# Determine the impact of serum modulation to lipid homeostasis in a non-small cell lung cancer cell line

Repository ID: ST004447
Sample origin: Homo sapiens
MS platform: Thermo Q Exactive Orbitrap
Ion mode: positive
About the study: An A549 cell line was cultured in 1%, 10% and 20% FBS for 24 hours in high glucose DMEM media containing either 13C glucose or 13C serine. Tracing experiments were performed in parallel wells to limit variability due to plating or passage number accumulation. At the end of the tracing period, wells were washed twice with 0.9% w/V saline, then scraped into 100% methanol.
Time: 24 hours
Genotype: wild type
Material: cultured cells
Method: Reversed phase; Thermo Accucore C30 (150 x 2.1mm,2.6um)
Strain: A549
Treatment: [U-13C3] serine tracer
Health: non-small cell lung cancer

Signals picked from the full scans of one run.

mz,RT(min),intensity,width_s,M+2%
558.421,1.76,7.3e5,19,5
573.251,2.14,2.0e7,13,4
325.125,2.14,6.5e6,24,-
589.226,2.14,4.1e6,39,5
397.147,2.14,2.2e6,22,-
204.123,2.14,1.7e6,22,-
218.138,2.14,1.1e6,22,-
246.170,2.14,9.0e5,25,-
645.272,2.14,7.7e5,14,-
232.154,2.15,1.5e6,23,-
258.110,2.17,7.1e6,22,-
295.115,2.21,1.1e6,18,-
339.141,2.21,7.5e5,21,-
280.092,2.23,2.3e6,18,-
323.146,2.25,1.3e6,19,-
325.162,2.25,1.1e6,20,-
311.146,2.25,1.0e6,20,-
353.157,2.25,8.5e5,18,-
383.204,2.25,7.9e5,24,-
367.172,2.26,1.1e6,22,-
337.162,2.26,9.4e5,19,-
279.120,2.26,8.8e5,18,-
274.164,2.26,8.3e5,24,-
309.130,2.26,8.2e5,18,-
295.151,2.26,8.1e5,19,-
425.214,2.26,7.9e5,23,-
399.198,2.26,7.2e5,22,-
369.188,2.27,8.4e5,22,-
381.188,2.28,1.0e6,22,-
341.157,2.28,9.1e5,22,-
318.191,2.29,1.4e6,30,-
334.186,2.29,9.2e5,27,-
341.099,2.38,8.3e5,45,-
362.217,2.40,1.7e6,35,-
376.233,2.40,7.4e5,33,-
346.222,2.43,7.6e5,34,-
357.131,2.43,7.5e5,30,-
383.146,2.43,7.4e5,29,-
336.201,2.44,8.0e5,31,-
378.212,2.48,1.5e6,39,-
399.141,2.54,1.1e6,32,-
274.274,2.62,2.1e6,36,-
305.303,2.92,1.0e6,50,-
304.300,2.95,4.6e6,50,-
332.331,4.07,2.9e6,57,-
487.355,4.76,8.5e5,45,-
315.174,4.77,8.1e5,43,3
573.251,4.96,1.1e7,3,5
325.125,4.96,4.2e6,3,1
589.225,4.96,3.4e6,3,-
397.147,4.96,1.4e6,3,-
573.251,5.32,3.3e6,3,4
589.225,5.32,1.3e6,3,4
325.125,5.32,9.7e5,4,-
496.340,6.01,4.1e6,49,-
497.343,6.07,1.1e6,49,-
522.355,6.46,1.3e6,56,-
515.387,7.67,1.5e6,43,4
525.374,9.54,1.6e6,35,-
524.371,9.63,5.6e6,36,-
573.250,9.84,4.9e6,2,4
596.327,9.84,1.6e6,2,-
325.125,9.84,1.5e6,2,-
589.225,9.84,9.9e5,2,6
573.250,10.01,3.0e6,2,4
348.201,10.01,1.0e6,2,-
596.327,10.01,9.4e5,2,-
573.250,10.31,2.6e6,2,4
596.327,10.31,8.2e5,2,-
573.250,10.79,4.1e6,2,4
596.327,10.79,1.3e6,2,-
589.225,10.79,1.1e6,2,5
348.201,10.79,8.4e5,2,-
431.384,10.94,8.1e5,25,3
543.418,11.45,1.1e6,25,-
431.384,11.83,8.2e5,20,-
573.250,12.07,2.6e6,2,4
413.265,12.89,1.3e7,16,3
209.080,12.89,1.5e6,13,-
393.289,12.89,1.2e6,13,-
803.542,12.90,7.8e6,11,-
437.345,12.90,4.3e6,16,-
429.239,12.90,3.1e6,16,7
819.516,12.90,1.1e6,10,-
798.587,12.92,5.1e6,10,11
542.404,12.92,1.5e6,12,5
547.360,12.92,1.2e6,15,-
391.284,12.93,3.5e7,14,-
436.341,12.93,1.5e7,16,-
826.618,12.93,1.2e6,11,16
805.548,12.93,9.9e5,11,-
702.213,13.79,8.2e5,50,-
326.341,14.28,1.1e6,10,-
368.425,14.35,9.2e5,84,-
312.326,14.36,1.2e7,10,2
776.232,14.79,1.1e6,23,-
338.341,14.84,1.9e7,10,2
360.323,14.84,2.9e6,10,3
383.399,14.84,1.9e6,10,3
675.676,14.84,1.3e6,6,9
355.368,14.84,7.6e5,10,-
326.341,14.86,1.1e6,8,-
774.281,14.86,9.6e5,8,-
728.522,14.94,7.8e5,12,-
385.273,15.05,8.2e5,8,-
884.544,15.06,5.7e6,8,12
889.499,15.06,8.2e5,9,16
340.357,15.36,1.6e6,8,2
850.251,15.72,1.4e6,12,55
679.448,15.77,1.1e6,7,10
680.522,15.97,5.4e6,10,6
706.538,16.11,3.4e6,11,7
325.125,16.13,9.1e5,289,-
429.372,16.18,2.9e6,6,3
469.365,16.18,1.1e6,6,5
838.559,16.25,1.9e6,8,11
791.307,16.25,7.6e5,5,11
675.543,16.26,8.3e6,9,19
697.525,16.26,9.2e5,8,16
778.538,16.27,1.6e6,14,-
1373.825,16.32,9.2e5,6,50
678.506,16.33,1.5e7,10,8
700.488,16.33,9.8e5,11,-
804.553,16.43,3.3e6,14,14
723.540,16.45,1.9e6,8,13
701.559,16.46,1.6e7,9,14
704.522,16.47,2.2e7,21,-
710.615,16.47,6.5e6,8,8
924.270,16.47,1.9e6,8,70
726.504,16.47,1.8e6,19,-
854.569,16.47,1.3e6,8,15
531.407,16.59,1.2e6,16,-
754.537,16.60,4.3e6,9,9
706.528,16.62,2.0e6,20,-
830.569,16.70,1.6e6,11,14
677.559,16.74,8.5e5,8,50
730.538,16.75,2.1e7,30,-
855.653,16.75,2.3e6,6,13
752.519,16.78,1.5e6,28,-
731.541,16.80,9.2e6,29,-
856.585,16.84,2.0e6,9,15
690.562,16.85,3.5e6,9,-
689.559,16.88,8.0e6,9,-
711.540,16.88,8.9e5,8,11
738.506,16.89,1.2e6,6,-
902.575,16.92,1.4e6,8,15
692.522,16.93,6.7e6,10,7
802.535,17.02,2.4e6,8,8
780.553,17.03,3.2e7,9,-
536.165,17.03,2.9e6,21,22
719.541,17.05,4.8e6,24,-
693.600,17.08,2.2e6,6,9
715.582,17.08,9.9e5,6,10
998.288,17.09,2.1e6,7,78
664.527,17.12,2.2e6,12,7
768.553,17.14,1.7e6,9,11
723.569,17.17,8.2e6,9,8
1194.816,17.17,7.9e5,8,32
738.506,17.20,2.9e6,6,-
740.516,17.20,1.4e6,8,-
718.537,17.21,1.1e7,24,-
764.522,17.25,4.8e6,8,43
794.568,17.25,2.8e6,15,-
696.495,17.29,7.5e5,6,11
730.537,17.34,2.0e7,10,-
744.552,17.34,1.1e7,21,10
681.521,17.34,1.7e6,6,9
239.105,17.34,1.5e6,114,-
752.519,17.34,1.4e6,9,-
778.534,17.34,1.2e6,10,-
690.542,17.35,1.6e6,17,-
756.552,17.36,2.0e7,12,11
770.567,17.37,4.5e6,16,11
828.549,17.37,3.6e6,11,13
725.554,17.38,2.0e7,8,33
776.578,17.38,8.1e5,6,-
703.574,17.39,3.2e8,8,35
806.567,17.39,9.0e7,9,16
741.528,17.40,1.4e6,9,38
706.537,17.46,3.4e8,8,10
832.583,17.46,4.3e7,10,14
728.518,17.46,1.5e7,7,-
858.599,17.46,1.9e6,15,22
744.492,17.46,1.7e6,7,8
854.564,17.46,1.5e6,10,16
757.572,17.47,1.3e6,6,-
568.533,17.49,7.8e5,7,-
764.556,17.50,4.8e6,8,10
525.536,17.52,5.1e6,6,6
565.528,17.52,1.1e6,5,-
543.546,17.53,7.6e6,6,5
822.520,17.53,7.4e5,12,26
754.534,17.54,2.6e7,16,5
790.571,17.54,2.0e6,10,11
770.507,17.55,2.7e6,18,13
755.035,17.55,7.8e5,7,-
738.643,17.56,5.2e6,8,11
743.542,17.56,1.6e6,7,-
732.553,17.57,6.4e8,17,12
764.520,17.58,8.5e6,6,29
736.563,17.60,1.5e6,18,-
729.590,17.62,4.3e6,7,-
782.567,17.63,2.5e8,9,-
804.549,17.63,7.8e6,7,-
785.576,17.63,6.0e6,7,-
790.535,17.63,5.7e6,7,30
1072.305,17.63,2.0e6,7,89
678.542,17.63,1.1e6,9,-
820.522,17.63,7.9e5,9,-
700.571,17.64,1.8e6,5,49
769.051,17.64,7.7e5,9,-
928.588,17.64,7.4e5,6,-
791.304,17.66,2.5e6,6,-
774.279,17.66,1.3e6,6,-
744.492,17.69,1.3e6,7,23
782.061,17.69,7.5e5,10,-
808.583,17.70,1.6e8,10,15
722.512,17.70,2.9e7,6,13
766.572,17.70,6.1e6,9,12
830.565,17.70,4.4e6,10,-
757.054,17.70,7.6e5,16,-
792.588,17.71,3.6e6,11,16
690.505,17.72,5.3e6,7,37
880.589,17.73,1.1e6,9,-
748.526,17.74,5.7e6,7,18
780.550,17.77,1.1e7,24,-
796.522,17.77,1.2e6,18,-
758.568,17.78,3.4e8,19,13
727.573,17.78,1.7e6,10,-
740.521,17.80,2.6e7,6,45
716.521,17.80,1.4e7,7,23
599.502,17.80,1.8e6,6,11
762.501,17.80,1.1e6,6,39
575.502,17.80,1.0e6,7,-
705.589,17.81,5.7e7,8,73
710.510,17.81,1.5e6,6,14
729.577,17.81,1.2e6,7,-
610.183,17.82,3.0e7,13,36
627.533,17.82,4.3e6,6,11
909.545,17.82,1.4e6,7,17
728.575,17.82,8.6e5,9,-
904.590,17.83,1.8e7,6,14
577.518,17.83,2.7e6,7,11
887.563,17.83,1.9e6,6,23
766.537,17.85,4.1e7,7,41
625.518,17.85,2.4e6,6,-
770.549,17.85,1.1e6,6,-
355.069,17.86,7.9e5,32,-
788.518,17.87,2.2e6,7,31
790.572,17.89,6.6e6,10,-
239.105,17.91,1.8e6,46,-
820.583,17.91,1.5e6,10,-
817.591,17.91,1.4e6,11,-
668.617,17.91,1.2e6,7,-
809.602,17.91,1.0e6,5,-
704.558,17.91,8.1e5,23,-
856.581,17.95,1.3e6,10,16
717.590,17.96,4.4e6,7,31
762.526,17.96,8.2e5,12,-
765.536,17.97,2.7e6,11,-
720.553,17.98,5.1e7,9,9
834.599,17.98,3.8e7,14,14
742.537,17.98,1.2e7,6,21
815.552,17.98,4.2e6,6,11
816.588,17.98,2.5e6,11,-
736.526,17.98,9.5e5,6,-
812.541,17.98,9.3e5,5,48
636.495,17.99,7.8e5,9,-
705.365,18.01,8.7e5,5,-
660.307,18.01,1.0e7,4,4
677.334,18.01,7.1e6,4,4
1336.634,18.01,3.5e6,5,19
1319.606,18.01,1.5e6,4,19
746.569,18.02,1.8e8,10,11
784.583,18.02,1.3e8,21,14
690.542,18.02,1.4e7,9,7
860.615,18.02,1.3e7,8,15
338.341,18.02,2.6e6,29,-
369.351,18.04,1.8e6,6,-
656.524,18.04,8.3e5,6,21
748.527,18.05,4.0e7,7,17
770.508,18.05,4.5e6,6,-
607.507,18.05,8.2e5,7,-
698.511,18.05,8.1e5,11,-
810.599,18.07,5.3e7,22,-
751.599,18.07,2.7e7,8,10
818.604,18.07,5.5e6,9,15
775.592,18.07,1.6e6,9,-
718.564,18.07,1.4e6,5,-
1146.324,18.09,2.1e6,6,-
832.581,18.09,1.7e6,21,-
772.584,18.11,7.9e7,13,12
766.573,18.11,4.0e7,9,-
716.558,18.11,1.8e7,19,-
774.542,18.11,9.6e6,7,19
794.565,18.11,3.0e6,12,-
607.390,18.12,5.9e6,6,-
723.510,18.12,3.4e6,7,-
823.602,18.12,1.7e6,15,-
788.556,18.12,1.3e6,8,-
663.453,18.13,1.3e8,7,11
680.479,18.13,1.0e8,7,11
791.552,18.13,1.9e6,8,-
1342.926,18.14,1.3e7,5,42
814.573,18.14,5.9e6,7,12
327.077,18.14,1.9e6,6,-
1370.955,18.14,1.7e6,5,43
551.328,18.14,1.6e6,7,-
764.573,18.14,1.5e6,11,-
828.588,18.14,1.4e6,6,13
495.265,18.14,7.8e5,6,-
708.511,18.15,2.0e7,7,11
796.584,18.15,7.5e6,10,-
685.434,18.15,4.7e6,6,10
822.599,18.15,3.1e6,14,-
835.621,18.15,9.2e5,5,-
982.615,18.15,7.8e5,10,-
792.589,18.16,2.3e7,15,-
692.558,18.16,1.4e7,13,8
906.605,18.16,2.0e6,6,19
721.506,18.16,7.6e5,8,-
745.547,18.16,7.3e5,9,-
701.409,18.17,9.3e5,6,-
765.576,18.17,9.0e5,10,-
768.546,18.18,2.6e7,6,6
766.539,18.18,2.2e7,6,-
704.522,18.18,2.5e6,6,-
625.518,18.18,1.6e6,6,-
736.527,18.18,1.5e6,6,-
818.568,18.18,8.3e5,8,-
788.519,18.19,1.1e6,6,78
714.541,18.19,7.3e5,8,-
709.553,18.20,4.7e6,5,9
730.537,18.21,5.0e6,6,-
738.540,18.22,7.5e5,16,-
674.511,18.23,5.5e6,6,12
494.565,18.23,1.5e6,6,7
724.527,18.27,1.8e8,7,17
746.510,18.27,8.8e6,7,11
583.508,18.27,4.6e6,6,8
754.537,18.27,3.0e6,7,-
768.491,18.27,7.9e5,8,-
742.574,18.29,1.2e7,9,-
799.602,18.29,3.9e6,14,-
811.603,18.30,2.5e7,21,5
750.542,18.31,4.9e7,7,19
596.565,18.31,1.1e6,6,-
768.588,18.32,5.6e7,7,12
798.599,18.32,8.5e6,11,-
790.571,18.32,1.3e6,7,-
609.523,18.32,1.1e6,7,15
800.606,18.32,1.0e6,11,-
794.604,18.33,3.6e7,7,12
836.614,18.33,2.6e7,7,11
720.581,18.33,3.4e6,12,-
772.524,18.33,2.6e6,7,12
785.603,18.33,1.4e6,5,-
816.586,18.33,9.8e5,6,-
740.555,18.34,9.0e5,11,-
776.557,18.35,8.6e5,6,-
856.580,18.35,7.3e5,5,-
718.574,18.36,3.9e7,12,-
834.599,18.36,3.4e7,6,-
756.552,18.36,7.6e6,5,-
820.620,18.36,1.9e6,6,15
780.587,18.36,1.1e6,6,-
684.202,18.37,4.5e7,9,45
744.590,18.38,1.4e7,13,10
759.070,18.38,7.3e5,5,-
734.569,18.39,4.0e8,7,12
550.627,18.39,4.1e6,7,10
731.606,18.40,1.4e7,6,27
770.602,18.40,2.7e6,7,-
538.518,18.40,2.2e6,6,-
783.569,18.40,1.1e7,15,-
766.674,18.40,1.7e6,6,-
520.508,18.40,1.5e6,6,-
540.525,18.40,8.6e5,6,-
704.557,18.41,2.1e6,11,-
1138.354,18.41,7.5e5,7,-
700.526,18.42,4.7e6,7,16
1151.362,18.42,1.9e6,7,-
906.604,18.42,1.9e6,7,15
782.565,18.43,2.5e7,16,-
760.584,18.44,2.0e9,10,13
803.629,18.44,1.3e7,10,13
726.543,18.44,5.3e6,6,26
798.539,18.44,2.5e6,16,-
220.838,18.44,1.2e6,10,-
752.560,18.45,1.1e6,9,-
558.421,18.45,7.3e5,1199,-
771.573,18.46,3.1e6,10,-
520.435,18.46,9.9e5,13,-
1165.875,18.46,8.2e5,7,-
571.577,18.48,3.8e6,7,8
553.567,18.48,2.1e6,7,7
784.570,18.48,1.2e6,11,-
730.573,18.49,2.3e6,12,-
785.083,18.49,2.1e6,8,-
1220.342,18.49,1.6e6,7,105
